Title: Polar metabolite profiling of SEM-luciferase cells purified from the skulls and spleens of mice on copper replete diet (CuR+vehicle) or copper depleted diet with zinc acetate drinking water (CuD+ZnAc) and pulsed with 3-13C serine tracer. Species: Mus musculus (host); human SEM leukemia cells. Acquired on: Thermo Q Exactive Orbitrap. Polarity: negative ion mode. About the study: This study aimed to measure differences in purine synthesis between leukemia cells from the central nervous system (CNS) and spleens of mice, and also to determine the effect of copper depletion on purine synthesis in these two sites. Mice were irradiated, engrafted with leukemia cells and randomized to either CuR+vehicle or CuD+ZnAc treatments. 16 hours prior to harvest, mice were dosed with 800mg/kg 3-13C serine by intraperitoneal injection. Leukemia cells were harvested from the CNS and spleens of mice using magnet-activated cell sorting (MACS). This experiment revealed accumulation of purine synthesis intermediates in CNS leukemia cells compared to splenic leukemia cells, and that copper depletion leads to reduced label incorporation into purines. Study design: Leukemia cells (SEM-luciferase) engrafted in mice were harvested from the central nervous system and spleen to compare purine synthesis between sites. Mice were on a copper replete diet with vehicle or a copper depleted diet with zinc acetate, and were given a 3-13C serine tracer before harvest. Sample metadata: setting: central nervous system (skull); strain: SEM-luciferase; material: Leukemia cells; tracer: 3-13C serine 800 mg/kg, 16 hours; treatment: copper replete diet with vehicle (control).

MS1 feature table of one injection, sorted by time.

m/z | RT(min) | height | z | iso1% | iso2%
288.006 | 11.49 | 4.4e5 | - | - | -
617.156 | 11.49 | 4.1e5 | - | - | -
287.954 | 11.49 | 4.0e5 | - | - | -
259.047 | 11.49 | 3.4e5 | - | - | -
521.060 | 11.49 | 2.3e5 | - | - | -
123.994 | 11.49 | 1.9e5 | - | - | -
275.089 | 11.49 | 1.8e5 | - | - | -
235.010 | 11.49 | 1.8e5 | - | - | -
175.062 | 11.49 | 1.6e5 | - | - | -
168.031 | 11.49 | 1.6e5 | - | - | -
259.055 | 11.49 | 1.5e5 | - | - | -
135.028 | 11.49 | 1.5e5 | - | - | -
408.048 | 11.51 | 1.8e6 | - | - | -
306.571 | 11.51 | 3.6e5 | - | - | -
197.915 | 11.51 | 2.4e5 | - | - | -
327.182 | 11.51 | 1.7e5 | - | - | -
203.057 | 11.51 | 1.7e5 | - | - | -
200.999 | 11.51 | 1.2e5 | - | - | -
305.070 | 11.53 | 3.9e6 | 2 | 28 | -
78.959 | 11.53 | 1.8e6 | - | - | -
205.000 | 11.53 | 9.2e5 | - | - | -
138.971 | 11.53 | 6.4e5 | - | - | -
306.067 | 11.53 | 4.5e5 | - | - | -
359.004 | 11.53 | 3.6e5 | - | - | -
231.015 | 11.53 | 2.9e5 | - | - | -
246.043 | 11.53 | 2.1e5 | - | - | -
308.073 | 11.53 | 2.1e5 | - | - | -
335.018 | 11.53 | 2.1e5 | - | - | -
377.014 | 11.53 | 1.9e5 | - | - | -
112.004 | 11.53 | 1.6e5 | - | - | -
634.133 | 11.53 | 1.6e5 | - | - | -
127.052 | 11.53 | 1.5e5 | - | - | -
180.031 | 11.53 | 1.2e5 | - | - | -
562.950 | 11.55 | 8.2e5 | 1 | 22 | -
170.994 | 11.55 | 2.3e5 | - | - | -
410.962 | 11.55 | 2.1e5 | - | - | -
246.063 | 11.55 | 2.1e5 | - | - | -
590.082 | 11.55 | 1.9e5 | - | - | -
272.042 | 11.55 | 1.7e5 | - | - | -
154.981 | 11.55 | 1.5e5 | - | - | -
433.064 | 11.55 | 1.3e5 | - | - | -
236.106 | 11.55 | 1.3e5 | - | - | -
167.005 | 11.55 | 1.2e5 | - | - | -
265.149 | 11.57 | 2.2e5 | - | - | -
168.964 | 11.57 | 1.7e5 | - | - | -
93.035 | 11.57 | 1.4e5 | - | - | -
118.942 | 11.59 | 1.7e6 | - | - | -
264.943 | 11.59 | 1.4e6 | - | - | -
138.971 | 11.59 | 9.0e5 | - | - | -
216.910 | 11.59 | 8.4e5 | - | - | -
709.117 | 11.59 | 6.0e5 | - | - | -
411.049 | 11.59 | 2.5e5 | - | - | -
306.999 | 11.59 | 2.3e5 | - | - | -
263.042 | 11.59 | 1.4e5 | - | - | -
186.005 | 11.61 | 2.1e6 | - | - | -
304.983 | 11.61 | 4.2e5 | - | - | -
229.047 | 11.61 | 2.7e5 | - | - | -
383.999 | 11.61 | 2.6e5 | - | - | -
302.968 | 11.61 | 2.1e5 | - | - | -
366.971 | 11.61 | 1.8e5 | - | - | -
179.036 | 11.61 | 1.7e5 | - | - | -
216.920 | 11.61 | 1.6e5 | - | - | -
313.166 | 11.61 | 1.2e5 | - | - | -
492.934 | 11.63 | 2.6e6 | 1 | 16 | 13
142.015 | 11.63 | 9.6e5 | - | - | -
380.545 | 11.63 | 8.8e5 | - | - | -
272.993 | 11.63 | 5.6e5 | - | - | -
247.058 | 11.63 | 5.3e5 | - | - | -
174.938 | 11.63 | 2.4e5 | - | - | -
171.030 | 11.63 | 2.1e5 | - | - | -
503.056 | 11.63 | 2.1e5 | - | - | -
319.990 | 11.63 | 2.0e5 | - | - | -
171.067 | 11.63 | 2.0e5 | - | - | -
185.083 | 11.63 | 1.4e5 | - | - | -
134.917 | 11.63 | 1.4e5 | - | - | -
98.956 | 11.64 | 1.5e6 | - | - | -
261.073 | 11.64 | 8.4e5 | - | - | -
196.924 | 11.64 | 7.1e5 | - | - | -
243.063 | 11.64 | 5.2e5 | - | - | -
313.983 | 11.64 | 3.6e5 | - | - | -
762.100 | 11.64 | 3.5e5 | - | - | -
80.012 | 11.64 | 3.0e5 | - | - | -
97.960 | 11.64 | 1.7e5 | - | - | -
287.924 | 11.64 | 1.4e5 | - | - | -
125.025 | 11.66 | 3.3e6 | 1 | 7 | -
308.979 | 11.66 | 6.3e5 | - | - | -
431.015 | 11.66 | 3.8e5 | - | - | -
485.970 | 11.66 | 2.8e5 | - | - | -
187.008 | 11.66 | 2.0e5 | - | - | -
157.088 | 11.66 | 1.7e5 | - | - | -
826.413 | 11.66 | 1.7e5 | - | - | -
175.062 | 11.66 | 1.6e5 | - | - | -
124.017 | 11.68 | 4.1e6 | 1 | 5 | -
365.038 | 11.68 | 9.0e5 | - | - | -
416.029 | 11.68 | 5.8e5 | - | - | -
602.913 | 11.68 | 4.4e5 | - | - | -
417.023 | 11.68 | 3.7e5 | - | - | -
275.018 | 11.68 | 3.1e5 | - | - | -
434.040 | 11.68 | 2.1e5 | - | - | -
258.976 | 11.68 | 2.1e5 | - | - | -
